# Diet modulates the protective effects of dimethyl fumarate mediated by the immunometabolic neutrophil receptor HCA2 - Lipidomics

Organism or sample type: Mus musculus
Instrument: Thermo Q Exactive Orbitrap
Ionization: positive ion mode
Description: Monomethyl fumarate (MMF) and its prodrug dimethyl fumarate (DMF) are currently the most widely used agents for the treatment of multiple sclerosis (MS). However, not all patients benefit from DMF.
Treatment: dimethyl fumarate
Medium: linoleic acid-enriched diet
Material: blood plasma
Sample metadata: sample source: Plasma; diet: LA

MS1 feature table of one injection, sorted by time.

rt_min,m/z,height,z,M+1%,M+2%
1.18,914.546,8.6e6,-,-,-
1.21,796.471,9.8e6,-,-,-
1.21,558.659,9.7e6,3,91,-
1.21,892.533,8.7e6,2,102,-
1.21,584.854,8.4e6,-,-,-
1.21,1106.644,7.0e6,-,-,-
1.21,587.361,6.6e6,-,-,-
1.21,730.431,6.5e6,-,-,-
1.21,707.916,6.4e6,-,-,-
1.21,1194.694,5.2e6,-,-,-
1.21,817.982,4.3e6,-,-,-
1.21,824.477,4.3e6,-,-,-
1.21,1150.671,4.0e6,-,-,-
1.21,839.994,4.0e6,-,-,-
1.21,959.074,3.7e6,-,-,-
1.21,717.934,3.6e6,-,-,-
1.21,1045.595,3.3e6,-,-,-
1.21,743.429,3.3e6,-,-,-
1.21,593.670,2.9e6,-,-,-
1.21,721.415,2.5e6,-,-,-
1.24,814.946,1.2e7,2,86,-
1.24,850.985,1.1e7,-,-,-
1.24,696.894,1.0e7,2,116,-
1.24,719.409,9.9e6,-,-,-
1.24,682.869,9.3e6,-,-,-
1.24,828.973,9.2e6,2,82,-
1.24,660.856,8.2e6,-,-,-
1.24,543.984,8.2e6,3,57,-
1.24,675.384,6.9e6,-,-,-
1.24,481.259,6.7e6,-,-,-
1.24,525.284,6.3e6,-,-,-
1.24,837.461,6.0e6,-,-,-
1.24,617.361,5.1e6,-,-,-
1.24,514.634,4.9e6,-,-,-
1.24,859.475,4.7e6,2,79,-
1.24,653.371,4.6e6,-,-,-
1.24,1067.571,3.7e6,-,-,-
1.24,683.372,3.5e6,-,-,-
1.24,541.258,3.2e6,-,-,-
1.24,585.284,3.0e6,-,-,-
1.27,619.308,1.1e7,2,58,-
1.27,806.960,1.0e7,2,88,-
1.27,971.515,1.0e7,2,89,-
1.27,1391.730,9.6e6,-,-,-
1.27,1303.677,9.2e6,-,-,-
1.27,1347.702,9.0e6,1,82,-
1.27,963.527,8.8e6,-,-,-
1.27,1507.833,8.5e6,1,86,-
1.27,935.977,8.2e6,-,-,-
1.27,1435.754,7.9e6,1,73,-
1.27,1111.600,7.8e6,-,-,-
1.27,671.321,7.7e6,2,96,-
1.27,727.396,7.5e6,2,69,-
1.27,913.964,7.4e6,2,91,-
1.27,649.308,7.1e6,-,-,-
1.27,567.294,6.0e6,-,-,-
1.27,873.461,5.1e6,-,-,-
1.27,785.410,5.0e6,-,-,-
1.27,1523.804,4.7e6,-,-,-
1.27,829.435,4.6e6,-,-,-
1.27,872.998,4.0e6,-,-,-
1.27,1567.828,3.9e6,-,-,-
1.27,796.972,3.7e6,-,-,-
1.27,732.408,3.3e6,-,-,-
1.27,547.288,3.1e6,-,-,-
1.27,1083.548,2.8e6,-,-,-
1.27,895.510,2.8e6,-,-,-
1.27,586.829,2.8e6,-,-,-
1.31,1419.780,1.2e7,1,88,-
1.31,1199.650,1.1e7,1,56,-
1.31,1259.652,1.1e7,-,-,-
1.31,589.307,9.9e6,-,-,-
1.31,1463.809,9.1e6,1,79,-
1.31,1215.626,7.4e6,-,-,-
1.31,1551.857,5.5e6,1,67,-
1.31,705.384,5.5e6,-,-,-
1.31,880.986,5.3e6,2,59,-
1.31,851.485,4.8e6,-,-,-
1.31,1393.733,4.5e6,-,-,-
1.31,902.996,3.5e6,-,-,-
1.31,889.434,3.0e6,-,-,-
1.31,698.359,2.4e6,-,-,-
1.35,858.972,7.2e6,-,-,-
1.40,584.352,4.3e6,-,-,-
1.40,441.243,1.9e6,-,-,-
1.45,315.077,5.2e6,-,-,-
1.45,331.042,3.7e6,-,-,-
1.45,587.027,2.7e6,-,-,-
1.45,605.161,1.1e6,-,-,-
1.49,293.096,3.4e6,-,-,-
1.49,346.007,9.8e5,-,-,-
1.49,472.188,9.7e5,-,-,-
1.49,607.159,8.8e5,-,-,-
1.49,369.261,8.5e5,-,-,-
1.49,886.558,8.5e5,-,-,-
1.55,427.264,8.6e6,1,23,-
1.55,504.168,4.6e6,-,-,-
1.55,443.237,3.8e6,1,18,-
1.55,495.149,1.9e6,-,-,-
1.55,779.333,1.4e6,1,43,-
